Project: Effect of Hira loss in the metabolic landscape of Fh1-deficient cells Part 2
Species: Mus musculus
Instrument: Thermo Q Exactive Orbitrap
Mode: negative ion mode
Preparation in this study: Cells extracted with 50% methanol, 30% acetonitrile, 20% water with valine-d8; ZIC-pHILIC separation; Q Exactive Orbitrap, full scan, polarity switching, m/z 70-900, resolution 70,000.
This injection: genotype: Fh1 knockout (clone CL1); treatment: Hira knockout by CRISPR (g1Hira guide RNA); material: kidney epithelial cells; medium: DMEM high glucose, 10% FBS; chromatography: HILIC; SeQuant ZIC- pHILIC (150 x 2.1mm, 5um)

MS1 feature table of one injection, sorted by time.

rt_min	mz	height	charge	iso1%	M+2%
14.59	74.025	2.0e5	-	-	-
14.59	641.943	1.5e5	-	-	-
14.61	111.009	5.2e5	1	7	-
14.61	619.961	1.3e5	-	-	-
14.63	96.960	1.0e6	-	-	-
14.63	543.951	2.8e5	1	32	-
14.63	101.063	1.4e5	-	-	-
14.63	96.971	1.3e5	-	-	-
14.65	87.045	1.2e6	-	-	-
14.67	197.895	3.6e5	1	16	-
14.69	85.030	4.8e5	-	-	-
14.69	178.884	4.6e5	-	-	-
14.69	671.004	1.9e5	-	-	-
14.71	96.960	8.1e5	-	-	-
14.71	84.009	6.2e5	1	5	-
14.71	475.049	4.0e5	1	18	-
14.71	573.027	3.1e5	1	12	-
14.71	124.122	1.1e5	-	-	-
14.78	101.024	4.3e5	-	-	-
14.80	96.960	7.1e5	-	-	-
14.80	73.030	5.8e5	-	-	-
14.80	87.009	4.9e5	-	-	-
14.80	134.895	2.7e5	-	-	-
14.80	194.900	1.7e5	-	-	-
14.82	89.025	1.2e6	-	-	-
14.82	254.913	2.5e5	-	-	-
14.86	87.045	1.2e6	-	-	-
14.86	138.020	7.2e5	-	-	-
14.86	84.009	6.8e5	-	-	-
14.86	118.952	1.7e5	-	-	-
14.88	89.025	1.3e6	-	-	-
14.90	73.030	5.1e5	-	-	-
14.92	85.030	4.9e5	-	-	-
14.92	274.873	2.0e5	-	-	-
14.92	238.911	1.3e5	-	-	-
14.92	286.013	1.0e5	-	-	-
14.97	98.025	7.6e5	-	-	-
14.99	84.009	6.0e5	-	-	-
14.99	220.900	1.2e5	-	-	-
14.99	323.146	1.0e5	-	-	-
15.01	225.008	1.4e5	-	-	-
15.01	112.937	1.3e5	-	-	-
15.03	73.030	5.1e5	-	-	-
15.05	234.992	1.1e6	1	8	-
15.05	102.986	3.2e5	-	-	-
15.07	111.009	4.8e5	-	-	-
15.07	102.064	4.0e5	-	-	-
15.07	209.009	1.2e5	-	-	-
15.10	84.009	7.2e5	-	-	-
15.14	101.024	4.6e5	-	-	-
15.16	89.025	1.2e6	-	-	-
15.18	102.064	4.1e5	-	-	-
15.18	385.016	3.3e5	-	-	-
15.18	308.058	3.2e5	-	-	-
15.18	434.865	1.5e5	-	-	-
15.18	428.017	1.0e5	-	-	-
15.20	216.928	7.4e5	-	-	-
15.20	174.947	2.1e5	-	-	-
15.20	185.091	1.8e5	-	-	-
15.20	164.035	1.5e5	-	-	-
15.20	433.145	1.4e5	-	-	-
15.20	122.025	1.3e5	-	-	-
15.20	195.051	1.2e5	-	-	-
15.22	237.125	1.2e6	1	13	-
15.22	265.057	8.7e5	1	7	-
15.22	243.075	4.0e5	-	-	-
15.22	293.176	3.2e5	1	18	-
15.22	313.186	1.7e5	-	-	-
15.22	287.039	1.4e5	-	-	-
15.22	238.109	1.4e5	-	-	-
15.22	106.041	9.8e4	-	-	-
15.24	94.981	8.2e5	-	-	-
15.24	170.997	6.7e5	-	-	-
15.24	84.009	6.4e5	-	-	-
15.24	169.098	6.3e5	1	10	-
15.24	115.921	1.8e5	-	-	-
15.24	198.918	1.4e5	-	-	-
15.24	156.067	1.3e5	-	-	-
15.27	117.019	1.0e6	-	-	-
15.27	239.140	3.9e5	1	15	-
15.27	118.051	3.8e5	-	-	-
15.27	78.959	3.5e5	-	-	-
15.27	285.135	3.0e5	-	-	-
15.27	336.888	2.9e5	-	-	-
15.27	140.072	1.8e5	-	-	-
15.27	184.061	1.0e5	-	-	-
15.29	194.906	1.2e6	-	-	-
15.29	85.030	5.0e5	-	-	-
15.29	195.906	1.7e5	-	-	-
15.33	87.009	4.6e5	-	-	-
15.35	99.926	1.5e5	-	-	-
15.35	143.916	1.5e5	-	-	-
15.44	98.025	8.1e5	-	-	-
15.44	84.009	5.9e5	-	-	-
15.46	78.959	3.1e5	-	-	-
15.50	84.009	5.5e5	-	-	-
15.52	89.025	1.2e6	-	-	-
15.52	112.937	9.2e5	-	-	-
15.52	73.030	5.5e5	-	-	-
15.52	112.052	3.5e5	-	-	-
